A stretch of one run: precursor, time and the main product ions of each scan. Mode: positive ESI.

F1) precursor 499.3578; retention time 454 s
strong (>30%): 499.358 184.072
medium (5-30%): 497.324 104.105
weak (<5%): 478.315 418.202 381.314 223.037 215.105 206.099 185.078 149.125 135.117 115.088 112.088 111.038

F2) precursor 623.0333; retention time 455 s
strong (>30%): 623.032 540.007
medium (5-30%): 558.018 541.006 477.987 475.994 457.986 455.989 415.977 414.956 413.984 393.966 373.963 353.947 351.947 331.951 329.960 289.941

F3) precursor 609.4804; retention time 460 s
strong (>30%): 327.225
medium (5-30%): 607.414 328.228 184.070
weak (<5%): 607.354 571.389 567.369 329.228 328.141 325.208 294.296 161.133

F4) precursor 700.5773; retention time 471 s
strong (>30%): 426.317 408.313 184.072
medium (5-30%): 697.474 682.552 665.552 664.536 427.323 409.299 396.305 385.237 338.101 337.106 330.295 306.276 264.272 184.035 174.076

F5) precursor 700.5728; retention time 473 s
strong (>30%): 426.325 408.308 337.100 184.071
medium (5-30%): 683.565 682.548 664.528 444.335 427.325 409.317 396.315 396.283 390.299 385.236 336.301 294.280 276.260 264.275

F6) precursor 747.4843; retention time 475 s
strong (>30%): 385.234 184.071
medium (5-30%): 744.496 427.254 411.189 386.223 200.946 185.074 104.112
weak (<5%): 747.487 744.401 387.237 385.097 339.277 339.232 334.271 310.309 268.938

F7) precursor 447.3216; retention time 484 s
strong (>30%): 447.321
weak (<5%): 445.292 329.217 313.286 217.159 203.185 199.156 173.103 161.132

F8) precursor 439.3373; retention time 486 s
strong (>30%): 439.340
medium (5-30%): 437.340 437.255 437.195 287.234 286.218 187.152 175.982 163.145 149.095 121.099 109.103
weak (<5%): 288.231 143.068

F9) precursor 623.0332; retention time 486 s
strong (>30%): 623.029 558.019 540.003 477.990 393.968
medium (5-30%): 541.007 475.991 455.986 415.965 413.981 411.978 352.952 351.955 331.949 291.936 289.938 248.979 204.975

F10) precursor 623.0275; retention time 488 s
strong (>30%): 623.030 558.013 540.005
medium (5-30%): 541.008 477.991 475.987 457.988 455.984 415.969 413.973 393.970 391.980 351.957 349.970 331.946 290.930 289.943 269.938

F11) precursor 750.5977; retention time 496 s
strong (>30%): 413.264
medium (5-30%): 414.269 301.137
weak (<5%): 415.271 302.142 189.015

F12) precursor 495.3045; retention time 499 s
strong (>30%): 495.303
medium (5-30%): 226.947 184.072
weak (<5%): 493.324 184.887 159.117 104.104

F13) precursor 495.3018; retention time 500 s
strong (>30%): 495.307
medium (5-30%): 493.350 492.364 226.944 184.888 184.071 158.967
weak (<5%): 212.994

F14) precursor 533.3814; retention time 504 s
strong (>30%): 531.513 531.427 531.324 530.517 495.303 444.808 401.285 401.249 264.275 200.924 158.970 135.001

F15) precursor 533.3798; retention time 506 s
strong (>30%): 533.381
medium (5-30%): 530.519
weak (<5%): 531.546 531.404 531.328 507.373 465.237 401.298 401.158 277.146 270.973 249.106 226.950 226.875 217.052 200.950 171.133 135.117

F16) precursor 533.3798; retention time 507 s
strong (>30%): 533.378
weak (<5%): 531.340 530.453 489.324 486.529 403.304 401.288 279.245 275.128 264.264 249.102 239.129 200.945 184.893 184.869 158.961 135.121 95.087

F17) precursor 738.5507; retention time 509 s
strong (>30%): 738.548
weak (<5%): 736.483 736.439 735.505 735.464 682.458 577.507 576.490 558.467 485.288 484.332 451.280 421.246 413.253 401.303 200.949 184.071 107.969

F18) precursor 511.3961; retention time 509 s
strong (>30%): 511.392 509.315
medium (5-30%): 509.388 509.278 443.311 441.275 283.261 184.070 165.126 95.082

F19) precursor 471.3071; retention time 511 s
strong (>30%): 471.308
medium (5-30%): 200.961
weak (<5%): 469.399 469.374 469.331 468.438 456.332 158.961

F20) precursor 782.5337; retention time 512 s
strong (>30%): 782.536 455.293 454.291 184.072
medium (5-30%): 455.236 442.299 442.270 441.293 436.272 351.226 337.096 324.281 200.956 146.982
weak (<5%): 509.336 472.306 185.080 95.089

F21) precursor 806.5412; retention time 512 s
strong (>30%): 739.558 738.557 476.272 184.073
medium (5-30%): 804.515 740.573 740.525 738.409 627.531 477.288 476.221 472.306 471.298 441.291 226.950 209.114 185.080 146.980

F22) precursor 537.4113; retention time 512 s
strong (>30%): 537.412 264.265
medium (5-30%): 535.484 535.384 535.285 534.398 401.302 329.091 283.276 282.279 282.215 265.268 264.229 256.259 255.146 200.953 200.919 175.108

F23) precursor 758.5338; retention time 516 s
strong (>30%): 758.535 454.291
medium (5-30%): 455.296 436.283 184.072
weak (<5%): 456.286 437.291 379.271 337.103 327.229 216.920 185.078 98.021

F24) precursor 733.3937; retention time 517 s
strong (>30%): 733.386 414.298 184.071
medium (5-30%): 476.251 415.304 340.273 339.261 321.262 252.163 226.953 225.156 215.179 212.132 201.164 200.956 175.148 161.131 158.081

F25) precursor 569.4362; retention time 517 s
strong (>30%): 569.435 264.266
medium (5-30%): 566.525 317.167 315.154 282.287 265.266 226.950 200.954 158.967
weak (<5%): 567.440 567.382 527.273 313.197 291.181 283.282 253.148 158.933

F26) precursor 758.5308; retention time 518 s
strong (>30%): 758.531 454.291 184.072
medium (5-30%): 756.570 456.290 455.293 454.221 436.287 337.106 226.947
weak (<5%): 551.295 441.285 415.294 338.085 216.916 200.952 184.885 158.957

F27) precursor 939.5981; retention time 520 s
strong (>30%): 939.599
medium (5-30%): 517.386 455.310 233.114
weak (<5%): 937.579 523.329 521.350 520.416 519.396 518.383 509.321 505.380 505.339 472.271 226.954 216.922 200.949 158.966

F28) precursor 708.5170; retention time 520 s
strong (>30%): 708.521 454.289
medium (5-30%): 455.292 454.184 436.284 200.953 184.070
weak (<5%): 705.481 633.463 456.271 455.198 379.256 378.273 368.882 337.099 252.869 225.124 98.020

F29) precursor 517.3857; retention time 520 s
strong (>30%): 233.113
medium (5-30%): 235.125 234.119
weak (<5%): 515.492 515.354 514.527 460.236 456.336 352.858 264.264 251.129 242.837 233.066 184.890 176.064 135.002 99.032

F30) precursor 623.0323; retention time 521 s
strong (>30%): 623.037 558.008 540.006 477.973 393.972
medium (5-30%): 621.461 540.998 475.989 455.969 413.979 371.971 353.961 351.964 333.945 331.952 291.939 269.936 226.953

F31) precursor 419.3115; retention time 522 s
strong (>30%): 149.021
medium (5-30%): 321.121 203.046 150.023
weak (<5%): 321.150 222.058 221.057 167.027 158.964 148.978 148.913 147.987 146.987

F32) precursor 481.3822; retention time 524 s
strong (>30%): 481.385
medium (5-30%): 479.339 443.312 442.292 441.304 441.274 230.122 197.120 184.890 134.987

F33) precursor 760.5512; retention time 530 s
strong (>30%): 760.547 454.295 226.950 184.073
medium (5-30%): 758.547 757.532 594.483 455.301 455.224 454.233 430.303 429.335 429.299 352.894 240.154 216.919 185.070 148.930

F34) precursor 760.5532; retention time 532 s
strong (>30%): 760.558 454.293 429.329 226.952 184.070
medium (5-30%): 758.548 757.524 594.497 553.337 501.279 455.288 427.308 352.889 313.171 216.923 158.968 125.004 97.998

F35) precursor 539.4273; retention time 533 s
strong (>30%): 539.424
medium (5-30%): 264.266 255.154 250.251 200.950
weak (<5%): 537.407 330.999 312.221 311.288 282.279 268.275 256.251 256.164 251.248 239.251 226.876 158.966 135.007

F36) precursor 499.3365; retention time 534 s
strong (>30%): 499.339
medium (5-30%): 497.401 430.335 429.339 226.952 184.881 158.962
weak (<5%): 497.356 496.479 317.155 290.032 243.118 226.923 226.871 184.083 184.053 182.856 125.000

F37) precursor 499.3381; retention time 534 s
strong (>30%): 499.338
medium (5-30%): 497.408 429.322 226.947 158.961
weak (<5%): 497.449 497.353 430.301 245.147 243.119 215.108 184.867 184.080 161.137

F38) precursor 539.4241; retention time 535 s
strong (>30%): 539.428 200.954
medium (5-30%): 537.421 438.227 399.148 357.201 315.158 311.293 284.299 282.283 265.265 265.243 264.268 256.235 255.157 226.944 211.207 102.091

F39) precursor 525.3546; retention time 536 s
strong (>30%): 525.356
medium (5-30%): 523.439 506.572 297.334 296.331 268.298 184.075
weak (<5%): 523.597 484.346 395.160 386.310 296.284 269.135 243.136

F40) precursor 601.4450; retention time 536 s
strong (>30%): 317.172
medium (5-30%): 601.446 599.428 319.181 318.174 315.155
weak (<5%): 599.470 532.468 319.217

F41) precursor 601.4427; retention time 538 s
strong (>30%): 317.172
medium (5-30%): 601.443 599.442 319.220 318.170 315.160 200.953
weak (<5%): 534.485 532.470 190.921

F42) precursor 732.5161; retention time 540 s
strong (>30%): 732.513 476.273 454.291
medium (5-30%): 729.517 478.240 477.275 436.277 226.948 184.074
weak (<5%): 730.598 730.532 730.465 478.271 476.173 455.283 447.252 414.321 379.254

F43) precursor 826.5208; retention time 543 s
strong (>30%): 759.526 758.534 476.276 226.948
medium (5-30%): 824.595 823.630 823.542 760.525 759.414 758.432 641.599 477.272 420.899 352.853 218.920 216.922 200.938 184.068

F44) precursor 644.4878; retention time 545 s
strong (>30%): 577.493 576.494
medium (5-30%): 578.497 333.162
weak (<5%): 641.462 598.479 577.352 576.350 443.338 365.189 361.201 333.111 331.138

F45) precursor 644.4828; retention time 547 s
strong (>30%): 576.497
medium (5-30%): 578.501 577.495 333.164
weak (<5%): 644.478 642.478 642.414 641.464 598.451 584.499 576.353 385.228 334.165 158.961

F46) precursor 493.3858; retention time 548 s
strong (>30%): 493.381 381.262
medium (5-30%): 382.268 269.131 269.091
weak (<5%): 383.251 382.199 336.791 270.131 223.131 184.888 158.962

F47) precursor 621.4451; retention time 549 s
strong (>30%): 621.438 540.017
medium (5-30%): 619.480 619.424 558.022 477.979 475.992 455.986 415.957 393.971 343.225 341.208 339.188 331.942 289.938 226.953 211.084 209.071

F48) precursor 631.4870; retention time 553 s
strong (>30%): 631.480 629.473
medium (5-30%): 629.393 377.266 375.239 350.235 349.231 347.208 345.199 331.189 317.166 226.946 211.095 163.144 158.964 136.060
weak (<5%): 335.222 322.242

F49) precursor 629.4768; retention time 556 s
strong (>30%): 629.478
medium (5-30%): 627.503 349.236 347.217 345.194 317.169 315.146 225.115
weak (<5%): 626.491 371.213 351.229 347.160 343.187 319.229 319.179 318.189 137.098 136.061

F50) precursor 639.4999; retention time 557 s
strong (>30%): 639.495 637.468 333.236
medium (5-30%): 637.401 636.526 636.455 578.498 383.228 359.210 345.254 336.256 335.258 335.211 334.238 321.240 319.203 311.276 283.260

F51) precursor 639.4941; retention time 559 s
strong (>30%): 639.492 637.479 636.489 333.236
medium (5-30%): 637.393 637.308 383.212 359.210 355.218 335.253 334.241 327.232 321.243 311.292 283.268 225.098 222.876 180.138

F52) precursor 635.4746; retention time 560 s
strong (>30%): 635.478 633.502 226.949 225.110
medium (5-30%): 632.484 377.264 353.201 349.231 349.189 333.233 331.227 319.218 283.263 232.897 209.115 164.932 158.966 142.935

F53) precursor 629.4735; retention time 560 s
strong (>30%): 317.170
medium (5-30%): 629.476 627.476 318.175
weak (<5%): 626.482 560.499 349.216 348.224 347.210 345.188 343.211 319.178 317.060 315.155

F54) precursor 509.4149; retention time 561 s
strong (>30%): 509.412 253.175
medium (5-30%): 142.935
weak (<5%): 507.354 507.282 470.360 469.379 187.117 184.885

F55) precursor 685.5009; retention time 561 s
strong (>30%): 685.491 401.226
medium (5-30%): 683.487 682.534 560.506 413.335 403.229 402.229 399.207
weak (<5%): 615.482 561.505 549.310 427.277 404.285 391.255 385.172 303.186 158.961

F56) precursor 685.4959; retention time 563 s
strong (>30%): 561.507 560.497 401.230
medium (5-30%): 683.511 683.466 404.270 403.254 402.240 401.139 251.125
weak (<5%): 683.409 682.527 682.473 562.519 441.360 399.214 373.207 191.035

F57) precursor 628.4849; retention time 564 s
strong (>30%): 561.501 560.497 317.170
medium (5-30%): 562.510 318.171
weak (<5%): 561.388 319.177 315.153

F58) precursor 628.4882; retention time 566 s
strong (>30%): 561.504 560.498 317.171
medium (5-30%): 562.507
weak (<5%): 626.476 561.409 318.169 317.075

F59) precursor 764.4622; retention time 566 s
strong (>30%): 560.500 476.275 226.951 158.963
medium (5-30%): 762.563 761.552 761.531 760.554 561.502 478.267 477.271 476.197 454.297 242.173 218.910 216.920 200.896
weak (<5%): 560.393

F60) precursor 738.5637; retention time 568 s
strong (>30%): 738.570 455.298 454.287
medium (5-30%): 736.601 736.554 736.498 735.565 735.501 735.454 671.458 663.542 560.498 454.217 429.283 226.950 135.000
weak (<5%): 183.091 174.058

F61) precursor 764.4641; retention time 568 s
strong (>30%): 560.498 226.951 158.963
medium (5-30%): 762.553 761.548 760.577 760.500 562.490 561.505 560.450 477.276 476.276 454.223 362.919 227.949 218.920 159.968 158.917

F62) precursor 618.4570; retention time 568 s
strong (>30%): 618.454 616.499 615.495 561.509 560.497 540.001 333.205 209.120
medium (5-30%): 615.397 560.438 477.965 475.995 415.975 363.248 363.215 334.248 333.236 321.241

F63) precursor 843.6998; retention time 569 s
strong (>30%): 433.340
medium (5-30%): 841.631 841.579 841.513 563.209 452.353 451.352 451.305 434.338 433.260 433.227 226.956
weak (<5%): 587.520 476.272 400.254 221.048 219.150 216.914

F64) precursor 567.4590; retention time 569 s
strong (>30%): 567.459
medium (5-30%): 311.217 265.266 264.265 262.254 158.966
weak (<5%): 565.488 312.219 284.294 283.174 282.279 264.196 262.230 254.171 253.282 252.274 226.955 226.936

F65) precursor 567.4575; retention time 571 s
strong (>30%): 567.454
medium (5-30%): 565.478 311.219 282.271 265.272 264.264 253.172 252.270 226.952 158.962
weak (<5%): 565.424 312.221 312.196 266.279 262.255 262.231 253.260 227.958

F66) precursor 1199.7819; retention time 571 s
strong (>30%): 1199.778
medium (5-30%): 239.086 226.949
weak (<5%): 1197.686 794.617 760.555 683.438 490.873 488.879 430.912 429.080 362.914 299.061 225.033

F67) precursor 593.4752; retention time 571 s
strong (>30%): 593.472
medium (5-30%): 311.215
weak (<5%): 591.485 591.445 591.388 590.506 590.475 590.419 590.338 578.441 313.205 312.217 311.153 262.248 253.168 253.108 200.951 125.056

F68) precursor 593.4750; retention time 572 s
strong (>30%): 593.473
medium (5-30%): 311.217
weak (<5%): 591.510 591.458 591.396 313.224 312.222 312.187 311.125 282.276 269.163 264.263 253.172 253.148 239.118 236.230 225.102 218.901

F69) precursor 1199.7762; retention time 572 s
strong (>30%): 1199.788
medium (5-30%): 1197.789 430.917 239.095 226.954
weak (<5%): 811.493 502.989 498.887 430.884 416.901 358.983

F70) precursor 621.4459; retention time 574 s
strong (>30%): 621.454 619.486 619.449 618.488 558.007 540.006 475.992 290.928 226.947 158.959
medium (5-30%): 477.996 413.976 393.963 331.952 289.946 269.933 236.242 211.094

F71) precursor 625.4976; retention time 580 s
strong (>30%): 625.495
medium (5-30%): 623.463 622.988 622.494 622.027 560.504 369.261 343.222 316.158 315.151 226.945 216.924 158.965
weak (<5%): 623.051 477.980 370.271 218.916 211.088

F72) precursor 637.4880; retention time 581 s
strong (>30%): 637.496 226.949
medium (5-30%): 635.515 635.457 355.213 311.284 284.266 283.259 283.228 225.101 158.961
weak (<5%): 635.419 362.926 329.194 294.938 227.958 200.939 107.089

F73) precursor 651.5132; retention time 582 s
strong (>30%): 651.512
medium (5-30%): 369.253 264.268
weak (<5%): 649.583 649.524 649.473 648.539 585.388 527.395 370.256 322.271 315.166 282.275 265.265 252.273 244.973 226.951 176.077

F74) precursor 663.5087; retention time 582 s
strong (>30%): 663.516
medium (5-30%): 528.398 527.406 226.946 200.952
weak (<5%): 661.537 661.493 661.451 660.551 598.492 527.342 381.247 377.264 337.099 327.221 311.289 301.213 158.964

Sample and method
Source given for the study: animalia
Instrument: maXis
Preparation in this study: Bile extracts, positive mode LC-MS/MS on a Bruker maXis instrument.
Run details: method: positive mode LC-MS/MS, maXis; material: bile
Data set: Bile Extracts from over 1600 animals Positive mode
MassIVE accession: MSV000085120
